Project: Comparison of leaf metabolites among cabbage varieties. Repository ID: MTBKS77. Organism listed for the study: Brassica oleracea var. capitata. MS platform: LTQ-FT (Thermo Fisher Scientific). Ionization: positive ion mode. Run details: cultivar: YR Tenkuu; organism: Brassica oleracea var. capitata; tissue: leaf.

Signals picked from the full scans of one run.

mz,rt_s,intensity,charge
378.017,1188,6.0e3,-
339.118,1190,3.9e4,-
322.090,1190,1.6e4,-
380.037,1190,1.3e4,-
199.029,1193,1.5e4,-
224.185,1194,1.7e4,-
540.604,1194,1.1e4,-
811.440,1194,7.9e3,-
267.236,1194,7.6e3,-
379.044,1194,7.0e3,-
1101.734,1196,1.0e4,-
609.234,1196,7.6e3,-
541.281,1198,1.6e4,-
249.206,1200,1.6e4,-
236.186,1200,7.9e3,-
469.339,1200,7.4e3,-
1008.370,1202,2.6e4,-
610.295,1202,1.2e4,-
1121.731,1202,8.5e3,-
198.185,1204,1.4e4,-
612.289,1204,8.0e3,-
540.592,1204,6.0e3,-
382.029,1207,2.0e4,-
640.286,1207,7.6e3,-
224.012,1207,6.9e3,-
249.206,1209,1.7e4,-
812.419,1209,1.0e4,-
387.128,1211,2.2e4,-
339.104,1211,2.0e4,-
380.039,1211,1.2e4,-
359.742,1211,1.0e4,-
382.029,1213,2.1e4,-
224.185,1213,1.6e4,-
339.099,1213,1.5e4,-
493.117,1213,1.4e4,-
811.901,1213,9.5e3,-
359.747,1215,1.1e4,-
811.440,1215,6.3e3,-
381.035,1217,2.7e4,-
308.000,1217,1.3e4,-
904.308,1219,1.6e4,-
539.628,1219,1.3e4,-
1102.624,1219,9.0e3,-
195.088,1219,6.9e3,-
308.104,1224,1.6e4,-
294.264,1224,1.3e4,-
531.170,1225,2.4e4,-
249.206,1225,2.1e4,-
812.419,1227,1.0e4,-
251.080,1229,2.4e4,-
1118.763,1229,8.4e3,-
455.095,1231,1.6e4,-
496.105,1233,2.9e4,-
249.206,1233,1.7e4,-
195.087,1233,9.8e3,-
381.035,1235,2.2e4,-
309.997,1235,1.5e4,-
834.407,1235,1.2e4,-
540.604,1237,1.4e4,-
142.097,1239,9.9e3,-
376.020,1239,7.3e3,-
564.358,1241,2.4e4,-
1104.704,1241,5.7e3,-
512.126,1245,2.4e4,-
294.263,1245,1.1e4,-
811.376,1247,2.0e4,-
249.206,1247,1.5e4,-
354.118,1250,1.2e4,-
610.305,1250,9.0e3,-
324.206,1250,7.3e3,-
309.997,1252,1.1e4,-
224.185,1254,1.7e4,-
1119.648,1254,1.5e4,-
811.466,1254,4.9e3,-
810.954,1256,1.0e4,-
142.097,1256,8.7e3,-
1101.736,1256,8.3e3,-
610.274,1258,2.0e4,-
812.421,1258,1.1e4,-
834.910,1258,9.1e3,-
199.029,1259,1.2e4,-
381.035,1261,2.3e4,-
308.112,1261,2.0e4,-
1140.652,1261,1.4e4,-
382.029,1264,2.0e4,-
869.224,1266,1.9e4,-
223.540,1266,8.6e3,-
235.173,1266,5.9e3,-
202.089,1268,1.6e4,-
198.185,1268,1.4e4,-
309.998,1268,9.1e3,-
556.166,1270,4.1e4,-
195.087,1272,1.2e4,-
381.027,1272,7.0e3,-
266.236,1272,6.8e3,-
235.185,1272,5.0e3,-
249.201,1274,3.6e3,-
381.035,1277,2.7e4,-
224.185,1277,2.0e4,-
540.592,1279,6.5e3,-
541.280,1283,2.0e4,-
359.747,1283,1.2e4,-
381.035,1284,2.7e4,-
539.633,1284,1.2e4,-
269.813,1284,1.2e4,-
382.029,1286,1.5e4,-
446.291,1289,2.0e4,-
249.206,1289,1.6e4,-
469.339,1289,7.8e3,-
212.118,1291,2.8e4,-
811.902,1291,1.5e4,-
294.264,1291,1.5e4,-
539.612,1291,1.4e4,-
467.145,1293,1.4e4,-
376.215,1293,6.3e3,-
1118.764,1295,8.8e3,-
541.281,1297,1.8e4,-
239.212,1297,8.1e3,-
267.236,1297,7.8e3,-
308.000,1298,1.3e4,-
819.414,1298,9.8e3,-
224.011,1298,7.3e3,-
381.035,1300,2.7e4,-
1146.752,1303,2.5e4,1
249.206,1303,2.0e4,-
382.029,1303,1.7e4,-
727.363,1303,9.3e3,-
1123.594,1303,8.0e3,-
224.185,1307,1.7e4,-
235.173,1309,8.7e3,-
223.540,1311,8.0e3,-
811.439,1311,7.9e3,-
811.919,1316,3.5e4,-
1495.752,1316,1.4e4,-
142.097,1316,9.4e3,-
378.016,1316,5.1e3,-
610.273,1318,1.9e4,-
376.020,1318,4.7e3,-
249.206,1320,1.6e4,-
143.118,1322,9.3e3,-
198.185,1324,1.4e4,-
379.044,1324,5.2e3,-
493.116,1326,1.3e4,-
812.419,1326,1.1e4,-
810.674,1326,5.2e3,-
540.593,1329,7.2e3,-
224.185,1331,1.7e4,-
539.623,1331,1.4e4,-
818.398,1331,1.0e4,-
309.997,1333,1.4e4,-
164.020,1335,2.6e4,-
164.017,1335,6.9e3,-
378.048,1335,5.3e3,-
324.207,1336,8.9e3,-
1101.734,1336,7.2e3,-
164.020,1338,1.3e4,-
811.901,1343,1.1e4,-
142.097,1343,8.5e3,-
551.351,1345,2.8e4,-
249.206,1345,1.9e4,-
195.087,1345,1.3e4,-
143.118,1345,9.0e3,-
381.028,1345,7.3e3,-
540.594,1345,7.1e3,-
697.233,1347,3.7e4,-
1123.597,1347,1.0e4,-
142.097,1350,8.6e3,-
611.276,1350,7.3e3,-
810.954,1350,7.0e3,-
834.406,1354,1.0e4,-
198.185,1357,1.3e4,-
612.288,1357,9.6e3,-
609.235,1359,7.8e3,-
496.125,1360,4.2e4,-
310.065,1360,1.9e4,-
310.061,1360,1.5e4,-
1140.654,1360,1.2e4,-
496.115,1363,4.2e4,-
308.000,1363,1.5e4,-
236.180,1365,1.3e4,-
811.902,1365,1.1e4,-
726.359,1367,2.2e4,-
382.029,1367,2.1e4,-
551.852,1367,1.9e4,-
1125.635,1367,4.3e3,-
469.339,1369,7.9e3,-
541.281,1372,2.4e4,-
781.329,1372,2.1e4,-
224.185,1372,1.6e4,-
1124.605,1372,9.3e3,-
411.138,1374,3.0e4,1
681.128,1374,1.2e4,-
381.035,1377,2.7e4,-
249.206,1377,1.7e4,-
379.043,1377,9.2e3,-
306.100,1378,4.0e4,-
411.139,1378,4.0e4,1
914.317,1378,1.3e4,1
914.348,1378,1.2e4,-
198.185,1378,1.2e4,-
